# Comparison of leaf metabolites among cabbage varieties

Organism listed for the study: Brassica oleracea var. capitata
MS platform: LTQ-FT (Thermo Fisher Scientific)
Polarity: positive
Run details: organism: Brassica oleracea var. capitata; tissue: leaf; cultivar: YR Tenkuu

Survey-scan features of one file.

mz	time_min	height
664.418	44.99	1.5e4
223.568	44.99	1.0e4
1118.646	45.02	1.9e4
954.557	45.05	3.8e4
559.342	45.05	7.5e3
308.000	45.08	3.4e4
309.997	45.08	2.3e4
954.645	45.08	2.0e4
376.021	45.08	1.6e4
540.594	45.08	1.1e4
810.453	45.08	1.1e4
655.512	45.08	9.3e3
615.489	45.12	2.2e4
960.574	45.12	1.7e4
266.232	45.15	2.6e4
377.047	45.15	1.3e4
613.504	45.15	1.1e4
335.258	45.15	1.0e4
223.565	45.18	1.4e4
1125.609	45.18	1.4e4
382.029	45.21	2.8e4
775.496	45.21	1.6e4
379.045	45.21	1.3e4
614.461	45.21	7.5e3
376.053	45.21	5.1e3
1118.764	45.25	1.0e4
775.521	45.28	1.6e4
378.019	45.28	1.0e4
327.271	45.31	2.2e4
1133.742	45.31	2.1e4
647.392	45.34	2.2e4
733.464	45.34	1.1e4
309.992	45.34	9.7e3
954.668	45.34	9.2e3
223.567	45.34	8.5e3
266.227	45.34	6.6e3
694.453	45.38	9.8e3
345.282	45.41	1.5e4
235.165	45.41	1.3e4
540.927	45.41	9.5e3
915.604	45.41	9.5e3
737.439	45.41	8.7e3
309.997	45.44	2.1e4
1101.766	45.44	9.7e3
726.344	45.47	2.2e4
359.752	45.47	1.4e4
612.289	45.47	9.9e3
198.185	45.47	6.8e3
609.182	45.47	4.6e3
381.035	45.51	4.4e4
540.603	45.51	1.2e4
554.158	45.51	8.3e3
810.453	45.54	1.1e4
378.019	45.54	8.2e3
727.395	45.57	6.5e3
382.029	45.60	3.2e4
235.165	45.60	1.2e4
307.994	45.60	5.8e3
266.232	45.64	2.7e4
1104.702	45.64	1.1e4
389.112	45.64	8.0e3
1219.779	45.67	9.3e3
811.875	45.67	7.6e3
249.206	45.70	1.5e4
480.157	45.70	1.5e4
1140.568	45.70	8.6e3
391.284	45.73	9.7e3
376.020	45.77	1.2e4
756.486	45.77	7.5e3
266.232	45.80	2.9e4
716.534	45.80	1.6e4
378.048	45.80	1.0e4
540.603	45.80	9.6e3
757.521	45.80	5.7e3
469.353	45.83	3.5e4
617.514	45.83	1.8e4
269.809	45.83	1.3e4
756.539	45.83	1.2e4
1118.792	45.83	1.1e4
783.573	45.83	9.0e3
1124.722	45.90	2.4e4
327.271	45.90	2.2e4
818.915	45.90	1.2e4
1123.537	45.90	8.7e3
641.270	45.96	1.7e4
1121.731	45.96	1.2e4
253.086	45.96	6.7e3
266.232	45.99	2.7e4
757.558	45.99	2.7e4
345.281	45.99	1.3e4
716.584	45.99	9.2e3
716.553	46.02	1.2e4
733.464	46.02	9.1e3
327.271	46.05	2.3e4
545.944	46.05	1.3e4
308.001	46.09	2.8e4
309.997	46.09	2.0e4
376.022	46.09	1.9e4
717.538	46.12	6.8e3
539.625	46.15	1.6e4
